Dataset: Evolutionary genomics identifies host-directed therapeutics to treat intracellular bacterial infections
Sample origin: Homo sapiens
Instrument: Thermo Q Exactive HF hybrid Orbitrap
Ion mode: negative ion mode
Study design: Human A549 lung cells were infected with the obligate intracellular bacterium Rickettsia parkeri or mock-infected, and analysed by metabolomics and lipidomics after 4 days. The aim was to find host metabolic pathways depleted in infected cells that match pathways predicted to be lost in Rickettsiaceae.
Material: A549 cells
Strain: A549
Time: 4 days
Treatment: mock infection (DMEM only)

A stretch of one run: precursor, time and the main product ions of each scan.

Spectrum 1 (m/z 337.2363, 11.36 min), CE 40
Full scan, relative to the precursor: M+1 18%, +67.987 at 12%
<peaks>
mz:59.013 ab:17
mz:63.045 ab:6
mz:66.984 ab:7
mz:96.959 ab:14
mz:255.233 ab:100
mz:301.797 ab:12
mz:337.237 ab:21
</peaks>

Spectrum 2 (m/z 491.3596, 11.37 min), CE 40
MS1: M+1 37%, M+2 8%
<peaks>
mz:86.018 ab:47
mz:93.444 ab:51
mz:209.632 ab:53
mz:212.229 ab:48
mz:291.560 ab:57
mz:301.786 ab:100
mz:369.579 ab:55
</peaks>

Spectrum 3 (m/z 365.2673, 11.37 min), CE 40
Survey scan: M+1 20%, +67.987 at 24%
<peaks>
mz:59.013 ab:16
mz:67.080 ab:6
mz:283.265 ab:100
mz:297.152 ab:13
mz:301.776 ab:11
mz:301.807 ab:9
mz:365.268 ab:27
</peaks>

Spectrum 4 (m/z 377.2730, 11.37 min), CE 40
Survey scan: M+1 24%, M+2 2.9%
<peaks>
mz:67.444 ab:17
mz:91.015 ab:16
mz:102.531 ab:16
mz:118.333 ab:18
mz:139.455 ab:16
mz:143.545 ab:16
mz:158.696 ab:17
mz:160.726 ab:18
mz:301.788 ab:100
mz:370.628 ab:18
</peaks>

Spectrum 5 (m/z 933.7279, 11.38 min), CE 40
<peaks>
mz:114.956 ab:7
mz:296.351 ab:6
mz:301.781 ab:11
mz:311.113 ab:6
mz:411.199 ab:6
mz:517.182 ab:7
mz:578.848 ab:6
mz:685.226 ab:8
mz:741.608 ab:100
mz:873.716 ab:34
</peaks>

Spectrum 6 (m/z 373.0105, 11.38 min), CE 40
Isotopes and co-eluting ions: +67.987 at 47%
<peaks>
mz:59.013 ab:100
mz:61.987 ab:32
mz:64.009 ab:19
mz:127.001 ab:79
mz:141.017 ab:64
mz:152.995 ab:22
mz:331.272 ab:23
</peaks>

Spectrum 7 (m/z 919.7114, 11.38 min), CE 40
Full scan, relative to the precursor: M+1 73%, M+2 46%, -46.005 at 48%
<peaks>
mz:173.076 ab:19
mz:301.794 ab:47
mz:631.453 ab:23
mz:716.734 ab:22
mz:741.611 ab:100
mz:759.047 ab:20
mz:873.704 ab:36
</peaks>

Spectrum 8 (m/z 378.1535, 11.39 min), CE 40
<peaks>
mz:61.987 ab:100
mz:66.022 ab:9
mz:94.964 ab:10
mz:96.959 ab:12
mz:155.836 ab:9
mz:159.059 ab:9
mz:192.114 ab:9
mz:193.159 ab:11
mz:201.984 ab:10
mz:220.147 ab:28
mz:221.155 ab:38
mz:236.106 ab:28
mz:277.295 ab:10
mz:281.155 ab:10
mz:293.176 ab:42
mz:297.845 ab:9
mz:301.795 ab:19
mz:378.154 ab:41
</peaks>

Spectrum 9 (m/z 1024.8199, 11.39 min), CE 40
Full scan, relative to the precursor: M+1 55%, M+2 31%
<peaks>
mz:113.640 ab:82
mz:117.380 ab:79
mz:119.473 ab:82
mz:143.514 ab:79
mz:166.776 ab:86
mz:263.399 ab:85
mz:287.456 ab:100
mz:324.893 ab:92
mz:397.927 ab:93
mz:407.633 ab:100
mz:445.612 ab:87
mz:820.774 ab:95
</peaks>

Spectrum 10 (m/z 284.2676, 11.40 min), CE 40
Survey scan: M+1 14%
<peaks>
mz:52.845 ab:3
mz:61.987 ab:5
mz:64.207 ab:3
mz:80.826 ab:3
mz:87.757 ab:3
mz:264.690 ab:4
mz:284.268 ab:100
</peaks>

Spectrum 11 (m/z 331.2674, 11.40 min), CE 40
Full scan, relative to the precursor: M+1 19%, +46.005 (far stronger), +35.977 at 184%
<peaks>
mz:60.974 ab:4
mz:61.987 ab:5
mz:104.125 ab:4
mz:107.117 ab:5
mz:112.985 ab:6
mz:167.145 ab:4
mz:208.774 ab:5
mz:295.247 ab:16
mz:301.801 ab:10
mz:313.256 ab:18
mz:331.267 ab:100
</peaks>

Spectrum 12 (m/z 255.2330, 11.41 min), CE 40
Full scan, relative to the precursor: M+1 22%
<peaks>
mz:255.201 ab:2
mz:255.233 ab:100
</peaks>

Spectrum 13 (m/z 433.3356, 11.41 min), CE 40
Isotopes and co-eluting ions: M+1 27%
<peaks>
mz:59.013 ab:100
mz:191.137 ab:7
mz:219.022 ab:6
mz:283.261 ab:6
mz:301.779 ab:14
mz:351.249 ab:6
mz:359.265 ab:7
mz:404.050 ab:7
</peaks>

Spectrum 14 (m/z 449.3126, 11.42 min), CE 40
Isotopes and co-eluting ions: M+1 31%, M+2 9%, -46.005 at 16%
<peaks>
mz:85.053 ab:37
mz:107.990 ab:33
mz:122.933 ab:36
mz:301.786 ab:100
</peaks>

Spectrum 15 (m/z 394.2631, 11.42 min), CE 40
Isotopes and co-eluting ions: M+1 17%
<peaks>
mz:59.013 ab:33
mz:61.987 ab:100
mz:63.892 ab:13
mz:97.881 ab:12
mz:170.211 ab:14
mz:186.000 ab:13
mz:301.796 ab:23
mz:303.260 ab:15
mz:309.175 ab:24
mz:312.173 ab:41
</peaks>

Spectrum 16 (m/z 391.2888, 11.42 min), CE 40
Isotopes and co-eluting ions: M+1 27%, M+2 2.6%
<peaks>
mz:59.013 ab:100
</peaks>

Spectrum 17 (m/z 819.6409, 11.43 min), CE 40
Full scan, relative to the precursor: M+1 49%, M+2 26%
<peaks>
mz:61.023 ab:13
mz:121.109 ab:14
mz:152.866 ab:15
mz:301.793 ab:100
mz:627.519 ab:74
mz:759.617 ab:43
</peaks>

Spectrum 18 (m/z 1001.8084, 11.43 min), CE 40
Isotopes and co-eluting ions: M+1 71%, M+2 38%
<peaks>
mz:90.109 ab:6
mz:187.135 ab:8
mz:242.098 ab:7
mz:941.787 ab:100
</peaks>

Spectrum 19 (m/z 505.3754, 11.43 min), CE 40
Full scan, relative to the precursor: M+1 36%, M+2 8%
<peaks>
mz:59.013 ab:100
mz:301.786 ab:3
mz:445.354 ab:8
</peaks>

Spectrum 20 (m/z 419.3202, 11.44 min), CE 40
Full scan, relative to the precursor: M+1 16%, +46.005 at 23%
<peaks>
mz:52.984 ab:13
mz:59.013 ab:100
mz:85.928 ab:15
mz:177.069 ab:17
mz:189.211 ab:17
mz:215.108 ab:17
mz:255.233 ab:19
mz:301.774 ab:64
mz:337.239 ab:21
</peaks>

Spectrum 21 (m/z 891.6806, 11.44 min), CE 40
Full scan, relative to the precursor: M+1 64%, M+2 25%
<peaks>
mz:161.900 ab:22
mz:177.849 ab:23
mz:301.773 ab:29
mz:301.807 ab:26
mz:536.149 ab:29
mz:613.694 ab:25
mz:699.560 ab:100
mz:741.610 ab:73
mz:831.664 ab:45
</peaks>

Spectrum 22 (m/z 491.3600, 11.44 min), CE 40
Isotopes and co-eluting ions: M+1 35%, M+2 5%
<peaks>
mz:96.103 ab:82
mz:101.987 ab:84
mz:207.926 ab:91
mz:301.808 ab:95
mz:316.879 ab:100
</peaks>

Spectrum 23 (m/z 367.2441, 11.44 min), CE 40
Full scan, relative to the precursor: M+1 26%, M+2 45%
<peaks>
mz:61.987 ab:100
mz:94.080 ab:82
mz:109.872 ab:96
mz:309.174 ab:96
</peaks>

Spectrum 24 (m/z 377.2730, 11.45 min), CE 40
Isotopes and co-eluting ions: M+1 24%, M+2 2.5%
<peaks>
mz:61.987 ab:52
mz:185.115 ab:30
mz:301.769 ab:79
mz:301.811 ab:100
mz:365.777 ab:34
</peaks>

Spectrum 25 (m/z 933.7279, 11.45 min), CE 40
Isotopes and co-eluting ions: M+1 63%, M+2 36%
<peaks>
mz:82.073 ab:6
mz:146.182 ab:6
mz:265.909 ab:7
mz:301.798 ab:12
mz:389.239 ab:6
mz:442.497 ab:6
mz:442.698 ab:7
mz:448.790 ab:8
mz:489.869 ab:6
mz:528.406 ab:7
mz:741.606 ab:100
mz:773.899 ab:8
mz:873.704 ab:22
</peaks>

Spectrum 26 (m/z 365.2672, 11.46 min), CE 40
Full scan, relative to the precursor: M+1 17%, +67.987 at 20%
<peaks>
mz:59.013 ab:18
mz:91.889 ab:9
mz:114.841 ab:7
mz:283.264 ab:100
mz:297.154 ab:16
mz:301.793 ab:20
mz:365.266 ab:26
</peaks>

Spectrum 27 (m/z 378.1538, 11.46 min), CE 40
<peaks>
mz:61.987 ab:100
mz:78.112 ab:11
mz:83.055 ab:10
mz:181.131 ab:10
mz:220.148 ab:30
mz:221.154 ab:54
mz:236.105 ab:33
mz:293.177 ab:29
mz:301.783 ab:22
mz:378.154 ab:57
</peaks>

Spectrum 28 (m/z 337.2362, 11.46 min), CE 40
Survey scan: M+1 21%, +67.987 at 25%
<peaks>
mz:59.013 ab:17
mz:96.959 ab:17
mz:255.233 ab:100
mz:301.799 ab:39
mz:337.237 ab:20
</peaks>

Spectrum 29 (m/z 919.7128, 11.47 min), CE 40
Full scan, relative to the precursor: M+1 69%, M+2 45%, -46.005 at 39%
<peaks>
mz:89.904 ab:21
mz:137.025 ab:19
mz:233.227 ab:22
mz:237.195 ab:20
mz:301.795 ab:32
mz:350.297 ab:23
mz:354.364 ab:22
mz:421.703 ab:22
mz:518.400 ab:22
mz:519.183 ab:24
mz:561.576 ab:21
mz:600.008 ab:20
mz:741.616 ab:100
mz:873.698 ab:42
</peaks>

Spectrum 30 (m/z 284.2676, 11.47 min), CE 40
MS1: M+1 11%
<peaks>
mz:50.003 ab:2
mz:61.987 ab:5
mz:276.115 ab:2
mz:284.268 ab:100
</peaks>

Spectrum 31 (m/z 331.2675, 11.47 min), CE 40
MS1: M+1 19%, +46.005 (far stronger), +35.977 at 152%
<peaks>
mz:59.013 ab:7
mz:76.943 ab:4
mz:76.969 ab:8
mz:210.033 ab:4
mz:295.248 ab:9
mz:301.791 ab:7
mz:313.257 ab:17
mz:331.267 ab:100
</peaks>

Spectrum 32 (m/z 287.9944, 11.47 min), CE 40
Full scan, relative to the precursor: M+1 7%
<peaks>
mz:59.013 ab:100
mz:61.987 ab:7
mz:158.938 ab:4
mz:203.973 ab:6
mz:227.973 ab:4
</peaks>

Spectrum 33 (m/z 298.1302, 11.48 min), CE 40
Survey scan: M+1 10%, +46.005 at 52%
<peaks>
mz:58.999 ab:4
mz:60.974 ab:30
mz:61.987 ab:6
mz:166.033 ab:14
mz:183.012 ab:11
mz:184.014 ab:8
mz:184.043 ab:100
</peaks>

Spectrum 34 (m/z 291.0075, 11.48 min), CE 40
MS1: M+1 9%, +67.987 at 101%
<peaks>
mz:59.013 ab:100
mz:61.987 ab:42
mz:79.956 ab:29
mz:127.000 ab:79
mz:141.016 ab:37
mz:172.842 ab:10
mz:199.109 ab:10
mz:209.080 ab:14
</peaks>

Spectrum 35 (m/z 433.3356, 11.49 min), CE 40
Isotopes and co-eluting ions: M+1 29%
<peaks>
mz:59.013 ab:100
mz:60.901 ab:5
mz:193.232 ab:5
mz:217.802 ab:5
mz:301.799 ab:8
mz:395.721 ab:6
</peaks>

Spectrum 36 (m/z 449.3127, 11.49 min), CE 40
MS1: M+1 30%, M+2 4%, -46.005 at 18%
<peaks>
mz:52.778 ab:38
mz:99.720 ab:40
mz:116.000 ab:43
mz:301.800 ab:100
</peaks>

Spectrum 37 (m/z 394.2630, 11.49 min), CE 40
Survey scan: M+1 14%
<peaks>
mz:59.013 ab:60
mz:61.987 ab:100
mz:301.803 ab:22
mz:309.174 ab:28
mz:312.172 ab:29
</peaks>

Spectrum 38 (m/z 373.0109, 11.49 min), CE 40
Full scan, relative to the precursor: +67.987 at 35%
<peaks>
mz:58.020 ab:16
mz:59.013 ab:100
mz:61.987 ab:21
mz:120.002 ab:16
mz:127.000 ab:74
mz:141.016 ab:61
mz:214.850 ab:20
mz:223.253 ab:19
mz:301.798 ab:24
mz:331.267 ab:34
mz:366.218 ab:19
</peaks>

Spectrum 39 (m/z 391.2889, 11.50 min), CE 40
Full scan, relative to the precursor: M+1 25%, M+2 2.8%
<peaks>
mz:59.013 ab:100
</peaks>

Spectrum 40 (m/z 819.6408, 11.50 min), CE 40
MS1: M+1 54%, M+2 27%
<peaks>
mz:79.892 ab:17
mz:301.788 ab:36
mz:319.365 ab:18
mz:627.525 ab:100
mz:759.618 ab:35
mz:771.330 ab:22
mz:793.466 ab:19
</peaks>
